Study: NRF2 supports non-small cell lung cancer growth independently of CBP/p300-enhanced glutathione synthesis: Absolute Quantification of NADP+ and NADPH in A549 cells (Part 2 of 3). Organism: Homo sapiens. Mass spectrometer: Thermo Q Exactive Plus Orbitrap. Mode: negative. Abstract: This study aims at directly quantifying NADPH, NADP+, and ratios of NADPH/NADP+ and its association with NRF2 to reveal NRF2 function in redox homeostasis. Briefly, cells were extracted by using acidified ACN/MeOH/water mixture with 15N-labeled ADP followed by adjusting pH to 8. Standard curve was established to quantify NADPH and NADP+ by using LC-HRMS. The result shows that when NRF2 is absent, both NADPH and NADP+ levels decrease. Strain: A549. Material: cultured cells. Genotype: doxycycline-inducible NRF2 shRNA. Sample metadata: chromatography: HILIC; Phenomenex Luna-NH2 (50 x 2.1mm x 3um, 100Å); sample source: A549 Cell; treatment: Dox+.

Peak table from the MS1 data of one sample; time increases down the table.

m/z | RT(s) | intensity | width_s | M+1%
125.097 | 59 | 3.7e5 | 9 | -
301.096 | 59 | 3.4e5 | 4 | -
357.240 | 59 | 3.2e5 | 6 | 21
286.974 | 59 | 2.2e5 | 8 | -
256.996 | 59 | 1.8e5 | 6 | -
129.039 | 59 | 1.3e5 | 2 | -
368.977 | 59 | 1.3e5 | 14 | -
354.973 | 59 | 1.1e5 | 10 | -
376.906 | 59 | 8.7e4 | 10 | -
186.104 | 60 | 1.5e6 | 25 | -
132.982 | 60 | 5.2e5 | 28 | -
96.977 | 60 | 5.0e5 | 5 | -
117.056 | 60 | 2.4e5 | 16 | -
302.948 | 60 | 1.8e5 | 7 | -
384.951 | 60 | 1.8e5 | 7 | -
436.976 | 60 | 1.8e5 | 8 | -
318.980 | 60 | 1.5e5 | 5 | -
157.054 | 60 | 1.3e5 | 6 | -
184.088 | 60 | 1.1e5 | 17 | -
293.176 | 60 | 9.7e4 | 9 | -
400.925 | 60 | 9.3e4 | 9 | -
288.990 | 60 | 7.4e4 | 4 | -
321.018 | 60 | 6.7e4 | 5 | -
378.991 | 60 | 6.5e4 | 4 | -
87.009 | 60 | 4.6e5 | 3 | -
264.971 | 60 | 3.1e5 | 13 | -
126.906 | 60 | 2.9e5 | 8 | -
204.971 | 60 | 2.7e5 | 6 | -
121.030 | 60 | 2.3e5 | 27 | -
254.961 | 60 | 2.2e5 | 11 | -
241.146 | 60 | 9.6e4 | 18 | -
281.249 | 60 | 1.2e5 | 10 | -
156.985 | 61 | 2.1e5 | 6 | -
156.986 | 61 | 1.7e5 | 2 | -
68.014 | 61 | 1.2e5 | 16 | -
148.991 | 61 | 1.1e5 | 6 | -
250.992 | 61 | 8.6e4 | 5 | -
336.992 | 61 | 6.2e4 | 4 | -
99.007 | 61 | 1.4e6 | 7 | -
130.051 | 61 | 7.1e5 | 12 | -
262.990 | 61 | 3.3e5 | 5 | -
174.002 | 61 | 3.1e5 | 7 | -
301.167 | 61 | 1.5e5 | 13 | -
236.976 | 61 | 1.4e5 | 5 | -
235.018 | 61 | 1.2e5 | 4 | -
227.202 | 61 | 1.2e5 | 21 | -
236.919 | 61 | 1.2e5 | 6 | -
293.002 | 61 | 1.2e5 | 6 | -
335.034 | 61 | 9.8e4 | 4 | -
249.977 | 61 | 8.5e4 | 11 | -
270.935 | 61 | 8.3e4 | 9 | -
91.030 | 61 | 7.6e4 | 10 | -
212.120 | 61 | 7.4e4 | 14 | -
244.963 | 61 | 6.4e4 | 3 | -
156.050 | 61 | 6.2e4 | 8 | -
157.060 | 61 | 7.8e5 | 23 | -
220.945 | 61 | 3.4e5 | 7 | -
338.999 | 61 | 2.1e5 | 8 | -
183.993 | 61 | 2.1e5 | 9 | -
221.002 | 61 | 2.0e5 | 5 | -
303.006 | 61 | 1.5e5 | 5 | -
294.981 | 61 | 1.2e5 | 5 | -
61.021 | 61 | 1.1e5 | 5 | -
64.007 | 61 | 8.2e4 | 10 | -
285.994 | 61 | 8.2e4 | 17 | -
84.991 | 61 | 7.7e4 | 14 | -
142.124 | 61 | 7.2e4 | 7 | -
320.914 | 61 | 7.1e4 | 5 | -
240.952 | 61 | 6.6e4 | 6 | -
276.145 | 61 | 6.3e4 | 6 | -
324.983 | 61 | 6.2e4 | 6 | -
126.997 | 61 | 1.2e5 | 4 | -
240.049 | 61 | 7.6e4 | 4 | -
92.928 | 62 | 7.2e5 | 2 | -
201.038 | 62 | 6.8e5 | 4 | -
87.009 | 62 | 5.8e5 | 2 | -
170.073 | 62 | 4.2e5 | 22 | 13
228.151 | 62 | 1.9e5 | 15 | -
280.945 | 62 | 1.0e5 | 7 | -
232.020 | 62 | 9.4e4 | 4 | -
294.935 | 62 | 7.8e4 | 3 | -
264.913 | 62 | 7.8e4 | 10 | -
162.961 | 62 | 6.4e4 | 4 | -
253.031 | 62 | 5.1e5 | 5 | -
129.017 | 62 | 4.1e5 | 5 | -
211.020 | 62 | 2.5e5 | 4 | -
113.022 | 62 | 1.8e5 | 6 | -
150.018 | 62 | 1.6e5 | 6 | -
226.013 | 62 | 1.2e5 | 5 | -
290.986 | 62 | 7.9e4 | 3 | -
275.013 | 62 | 7.5e4 | 6 | -
214.145 | 62 | 7.4e4 | 7 | -
71.014 | 62 | 3.4e5 | 3 | -
68.996 | 62 | 1.5e5 | 9 | -
196.900 | 62 | 1.0e5 | 3 | -
193.009 | 62 | 8.7e4 | 3 | -
282.976 | 62 | 6.7e4 | 7 | -
304.964 | 62 | 6.1e4 | 5 | -
210.039 | 63 | 4.2e5 | 6 | -
238.968 | 63 | 1.8e5 | 5 | -
173.108 | 63 | 1.7e5 | 15 | -
329.017 | 63 | 1.6e5 | 6 | -
222.937 | 63 | 1.3e5 | 3 | -
290.151 | 63 | 1.0e5 | 4 | -
226.994 | 63 | 8.8e4 | 4 | -
262.929 | 63 | 7.7e4 | 3 | -
242.166 | 63 | 7.6e4 | 14 | -
234.981 | 63 | 6.7e4 | 7 | -
262.120 | 63 | 4.6e5 | 6 | 16
198.104 | 63 | 2.3e5 | 21 | -
280.978 | 63 | 2.1e5 | 6 | -
103.040 | 63 | 1.8e5 | 13 | -
269.005 | 63 | 1.8e5 | 4 | -
296.952 | 63 | 1.6e5 | 5 | -
248.939 | 63 | 1.6e5 | 8 | -
254.942 | 63 | 1.5e5 | 5 | -
356.965 | 63 | 1.3e5 | 6 | -
186.993 | 63 | 1.1e5 | 5 | -
336.945 | 63 | 1.0e5 | 6 | -
143.024 | 63 | 9.0e4 | 3 | -
411.020 | 63 | 8.9e4 | 4 | -
240.965 | 63 | 8.8e4 | 5 | -
240.908 | 63 | 7.9e4 | 5 | -
298.950 | 63 | 7.1e4 | 5 | -
286.025 | 63 | 6.8e4 | 5 | -
304.940 | 63 | 6.4e4 | 2 | -
374.969 | 63 | 6.4e4 | 2 | -
202.126 | 63 | 6.4e4 | 9 | -
250.955 | 63 | 6.2e4 | 5 | -
247.014 | 63 | 1.0e6 | 5 | 8
112.986 | 63 | 9.7e5 | 5 | -
187.002 | 63 | 7.8e5 | 5 | 6
172.031 | 63 | 3.0e5 | 6 | -
119.947 | 63 | 1.9e5 | 7 | -
200.973 | 63 | 1.3e5 | 4 | -
372.939 | 63 | 1.1e5 | 4 | -
320.971 | 63 | 8.6e4 | 6 | -
292.042 | 63 | 8.4e4 | 6 | -
61.021 | 63 | 7.9e4 | 2 | -
87.009 | 64 | 5.4e5 | 4 | -
60.020 | 64 | 8.8e4 | 4 | -
213.013 | 64 | 8.3e4 | 2 | -
180.926 | 64 | 7.1e4 | 4 | -
232.925 | 64 | 8.0e5 | 3 | -
102.957 | 64 | 5.3e5 | 2 | -
286.912 | 64 | 3.4e5 | 3 | -
146.966 | 64 | 1.7e5 | 7 | -
238.911 | 64 | 1.6e5 | 5 | -
292.892 | 64 | 1.0e5 | 1 | -
268.902 | 64 | 8.3e4 | 4 | -
254.885 | 64 | 7.8e4 | 3 | -
234.922 | 64 | 7.3e4 | 2 | -
216.864 | 64 | 7.1e4 | 3 | -
254.989 | 64 | 6.5e4 | 5 | -
280.011 | 64 | 6.2e4 | 2 | -
157.012 | 64 | 1.1e6 | 7 | 6
135.971 | 64 | 8.5e5 | 12 | 4
274.962 | 64 | 3.8e5 | 5 | -
198.976 | 64 | 3.5e5 | 6 | -
156.965 | 64 | 2.1e5 | 5 | -
288.909 | 64 | 1.5e5 | 3 | -
276.959 | 64 | 1.4e5 | 5 | -
239.015 | 64 | 1.3e5 | 5 | -
256.934 | 64 | 1.0e5 | 5 | -
228.986 | 64 | 9.9e4 | 4 | -
184.977 | 64 | 8.8e4 | 5 | -
214.950 | 64 | 8.5e4 | 6 | -
112.986 | 65 | 1.3e6 | 1 | -
110.899 | 65 | 6.9e5 | 2 | -
300.965 | 65 | 2.2e5 | 7 | -
172.986 | 65 | 1.4e5 | 7 | -
213.056 | 65 | 1.3e5 | 8 | -
61.020 | 65 | 7.9e4 | 2 | -
230.898 | 65 | 6.3e4 | 3 | -
108.902 | 65 | 1.3e6 | 2 | -
71.014 | 65 | 4.1e5 | 5 | -
224.966 | 65 | 8.7e4 | 6 | -
276.920 | 65 | 6.7e4 | 5 | -
146.983 | 65 | 1.2e6 | 7 | -
102.957 | 65 | 1.1e6 | 1 | -
132.947 | 65 | 4.3e5 | 6 | -
221.012 | 65 | 3.8e5 | 4 | -
185.994 | 65 | 2.6e5 | 7 | -
162.957 | 65 | 2.5e5 | 6 | -
232.998 | 65 | 2.1e5 | 6 | -
222.969 | 65 | 2.1e5 | 6 | -
250.917 | 65 | 1.6e5 | 4 | -
187.010 | 65 | 1.5e5 | 6 | -
266.963 | 65 | 1.4e5 | 4 | -
74.962 | 65 | 1.3e5 | 6 | -
282.937 | 65 | 1.0e5 | 5 | -
290.936 | 65 | 9.4e4 | 5 | -
214.867 | 65 | 9.0e4 | 4 | -
204.992 | 65 | 8.2e4 | 5 | -
262.944 | 65 | 7.8e4 | 4 | -
187.991 | 65 | 7.6e4 | 7 | -
308.820 | 65 | 7.3e4 | 2 | -
272.908 | 65 | 7.1e4 | 3 | -
360.977 | 65 | 7.1e4 | 9 | -
83.963 | 65 | 6.9e4 | 5 | -
352.978 | 65 | 6.8e4 | 6 | -
288.856 | 65 | 6.7e4 | 2 | -
89.028 | 66 | 4.0e5 | 3 | -
260.946 | 66 | 2.3e5 | 5 | -
235.954 | 66 | 9.4e4 | 2 | -
258.931 | 66 | 8.8e4 | 4 | -
342.949 | 66 | 7.8e4 | 3 | -
312.901 | 66 | 7.1e4 | 2 | -
152.946 | 66 | 7.0e4 | 7 | -
233.155 | 66 | 6.1e4 | 2 | -
164.954 | 66 | 9.3e4 | 5 | -
234.887 | 66 | 9.0e4 | 4 | -
172.081 | 66 | 4.8e5 | 11 | -
148.980 | 66 | 3.7e5 | 6 | -
194.989 | 66 | 2.6e5 | 5 | -
184.960 | 66 | 1.0e5 | 5 | -
99.926 | 66 | 8.3e4 | 9 | -
196.023 | 66 | 7.9e4 | 8 | -
61.021 | 66 | 7.2e4 | 2 | -
286.949 | 66 | 6.3e4 | 4 | -
80.917 | 67 | 4.5e5 | 3 | -
78.919 | 67 | 4.1e5 | 3 | -
195.811 | 67 | 3.8e5 | 5 | -
160.977 | 67 | 2.5e5 | 8 | -
150.948 | 67 | 2.1e5 | 6 | -
132.921 | 67 | 1.5e5 | 4 | -
167.837 | 67 | 1.1e5 | 3 | -
232.890 | 67 | 9.5e4 | 3 | -
157.054 | 67 | 8.3e4 | 5 | -
201.968 | 67 | 8.3e4 | 5 | -
250.861 | 67 | 8.2e4 | 3 | -
204.942 | 67 | 7.8e4 | 4 | -
134.895 | 67 | 1.8e6 | 3 | -
115.021 | 67 | 7.0e5 | 4 | -
136.892 | 67 | 6.3e5 | 3 | -
293.051 | 67 | 4.4e5 | 3 | -
114.025 | 67 | 1.8e5 | 4 | -
135.895 | 67 | 1.8e5 | 3 | -
169.834 | 67 | 1.6e5 | 3 | -
206.981 | 67 | 1.1e5 | 7 | -
132.900 | 67 | 9.1e4 | 3 | -
171.832 | 67 | 7.7e4 | 3 | -
176.039 | 67 | 6.8e4 | 2 | -
222.090 | 67 | 8.2e5 | 2 | 8
329.923 | 67 | 6.9e5 | 2 | -
116.036 | 67 | 5.5e5 | 3 | -
160.062 | 67 | 5.5e5 | 3 | -
98.025 | 67 | 3.0e5 | 3 | -
155.911 | 67 | 2.7e5 | 2 | -
148.008 | 67 | 2.7e5 | 3 | -
236.096 | 67 | 2.6e5 | 5 | -
213.005 | 67 | 1.7e5 | 3 | -
118.931 | 67 | 1.6e5 | 7 | -
84.046 | 67 | 1.5e5 | 3 | -
277.123 | 67 | 1.3e5 | 4 | -
104.036 | 67 | 1.1e5 | 3 | -
322.078 | 67 | 1.1e5 | 2 | -
173.057 | 67 | 1.0e5 | 4 | -
129.033 | 67 | 8.9e4 | 3 | -
328.757 | 67 | 8.7e4 | 3 | -
144.031 | 67 | 8.3e4 | 7 | -
238.093 | 67 | 8.2e4 | 4 | -
310.873 | 67 | 8.0e4 | 3 | -
402.689 | 67 | 7.4e4 | 3 | -
212.008 | 67 | 7.4e4 | 3 | -
119.035 | 67 | 7.4e4 | 4 | -
178.051 | 67 | 7.0e4 | 2 | -
137.892 | 67 | 7.0e4 | 2 | -
130.890 | 67 | 1.3e6 | 4 | -
270.976 | 67 | 1.0e6 | 11 | -
217.083 | 67 | 9.9e5 | 12 | 9
254.080 | 67 | 6.5e5 | 3 | 9
288.986 | 67 | 5.6e5 | 3 | -
74.025 | 67 | 5.6e5 | 2 | -
253.942 | 67 | 3.5e5 | 2 | -
174.956 | 67 | 2.9e5 | 3 | -
128.960 | 67 | 2.8e5 | 4 | -
157.908 | 67 | 2.6e5 | 2 | -
173.968 | 67 | 1.9e5 | 2 | -
287.990 | 67 | 1.4e5 | 2 | -
244.064 | 67 | 1.2e5 | 4 | -
292.055 | 67 | 1.2e5 | 4 | -
304.744 | 67 | 1.2e5 | 4 | -
252.109 | 67 | 1.1e5 | 6 | -
246.931 | 67 | 1.1e5 | 3 | -
255.939 | 67 | 1.0e5 | 2 | -
476.622 | 67 | 8.2e4 | 4 | -
263.054 | 67 | 7.6e4 | 12 | -
214.884 | 67 | 7.2e4 | 3 | -
196.033 | 67 | 7.1e4 | 6 | -
230.867 | 67 | 7.0e4 | 5 | -
362.702 | 67 | 7.0e4 | 3 | -
458.651 | 67 | 6.9e4 | 3 | -
474.625 | 67 | 6.9e4 | 3 | -
201.088 | 67 | 6.7e4 | 3 | -
460.649 | 67 | 6.5e4 | 3 | -
238.899 | 67 | 6.5e4 | 4 | -
212.887 | 67 | 6.1e4 | 3 | -
102.957 | 68 | 1.4e6 | 16 | -
174.964 | 68 | 7.1e5 | 2 | -
254.939 | 68 | 7.0e5 | 2 | -
268.801 | 68 | 5.4e5 | 4 | -
104.954 | 68 | 5.3e5 | 10 | -
286.772 | 68 | 5.1e5 | 4 | -
251.945 | 68 | 4.3e5 | 2 | -
282.778 | 68 | 3.9e5 | 4 | -
266.804 | 68 | 3.1e5 | 4 | -
176.962 | 68 | 2.9e5 | 2 | -
342.734 | 68 | 2.0e5 | 3 | -
203.068 | 68 | 1.6e5 | 12 | -
272.795 | 68 | 1.2e5 | 4 | -
326.760 | 68 | 1.1e5 | 4 | -
237.005 | 68 | 9.4e4 | 5 | -
418.664 | 68 | 9.0e4 | 4 | -
478.619 | 68 | 7.5e4 | 3 | -
175.965 | 68 | 7.4e4 | 2 | -
346.728 | 68 | 7.1e4 | 3 | -
376.679 | 68 | 7.0e4 | 4 | -
356.711 | 68 | 6.3e4 | 4 | -
209.934 | 68 | 1.3e6 | 3 | 10
288.909 | 68 | 9.4e5 | 2 | -
284.775 | 68 | 7.6e5 | 4 | -
226.817 | 68 | 6.2e5 | 8 | -
233.924 | 68 | 5.8e5 | 2 | -
234.921 | 68 | 4.8e5 | 2 | -
300.749 | 68 | 4.2e5 | 4 | -
292.892 | 68 | 4.2e5 | 1 | -
270.798 | 68 | 3.7e5 | 4 | -
212.840 | 68 | 3.7e5 | 5 | -
302.746 | 68 | 3.3e5 | 4 | -
228.813 | 68 | 3.2e5 | 7 | -
287.912 | 68 | 2.9e5 | 1 | -
262.784 | 68 | 2.4e5 | 4 | -
298.752 | 68 | 2.3e5 | 4 | -
364.889 | 68 | 2.2e5 | 1 | -
240.793 | 68 | 1.9e5 | 5 | -
228.870 | 68 | 1.9e5 | 4 | -
226.873 | 68 | 1.8e5 | 4 | -
288.769 | 68 | 1.8e5 | 4 | -
278.758 | 68 | 1.8e5 | 6 | -
244.787 | 68 | 1.5e5 | 10 | -
358.708 | 68 | 1.4e5 | 4 | -
214.914 | 68 | 1.4e5 | 2 | -
360.705 | 68 | 1.3e5 | 4 | -
276.761 | 68 | 1.3e5 | 5 | -
260.787 | 68 | 1.2e5 | 5 | -
316.723 | 68 | 1.2e5 | 5 | -
366.886 | 68 | 1.1e5 | 1 | -
310.902 | 68 | 1.0e5 | 1 | -
289.908 | 68 | 1.0e5 | 1 | -
230.811 | 68 | 9.8e4 | 5 | -
318.720 | 68 | 9.7e4 | 5 | -
340.737 | 68 | 9.4e4 | 3 | -
236.902 | 68 | 9.0e4 | 5 | -
416.667 | 68 | 9.0e4 | 4 | -
290.906 | 68 | 8.8e4 | 1 | -
198.925 | 68 | 8.6e4 | 6 | -
314.726 | 68 | 8.2e4 | 3 | -
256.960 | 68 | 8.1e4 | 3 | -
214.837 | 68 | 7.9e4 | 5 | -
434.638 | 68 | 7.6e4 | 3 | -
292.946 | 68 | 7.0e4 | 2 | -
492.596 | 68 | 6.6e4 | 4 | -
400.693 | 68 | 6.3e4 | 4 | -
374.682 | 68 | 6.1e4 | 3 | -
242.790 | 68 | 2.5e5 | 11 | -
344.731 | 68 | 1.5e5 | 4 | -
280.755 | 68 | 1.4e5 | 6 | -
264.781 | 68 | 1.2e5 | 4 | -
337.898 | 68 | 1.0e5 | 14 | -
224.819 | 69 | 4.0e5 | 9 | -
335.903 | 69 | 1.2e5 | 14 | -
186.829 | 69 | 8.6e4 | 11 | -
152.884 | 69 | 1.7e6 | 15 | -
150.887 | 69 | 1.6e6 | 15 | -
166.861 | 69 | 3.4e5 | 14 | -
135.030 | 69 | 1.0e6 | 3 | -
154.881 | 69 | 6.0e5 | 15 | -
182.835 | 69 | 1.6e5 | 14 | -
128.031 | 69 | 7.7e4 | 8 | -
202.829 | 70 | 4.1e5 | 14 | -
269.979 | 70 | 2.4e5 | 11 | -
184.832 | 70 | 1.8e5 | 14 | -
170.855 | 70 | 1.5e5 | 14 | -
258.764 | 70 | 8.7e4 | 15 | -
156.878 | 70 | 8.6e4 | 11 | -
256.767 | 70 | 7.0e4 | 5 | -
298.990 | 70 | 6.1e4 | 8 | -
199.038 | 70 | 4.6e5 | 15 | 5
245.043 | 70 | 2.6e5 | 14 | -
391.964 | 70 | 1.2e5 | 9 | -
272.972 | 70 | 8.3e4 | 10 | -
211.009 | 70 | 7.5e4 | 10 | -
374.949 | 70 | 7.5e4 | 9 | -
204.826 | 70 | 5.2e5 | 14 | -
168.858 | 70 | 3.5e5 | 16 | -
220.799 | 70 | 2.0e5 | 14 | -
114.894 | 70 | 1.0e5 | 11 | -
112.896 | 71 | 1.1e6 | 13 | -
271.975 | 71 | 1.1e5 | 10 | -
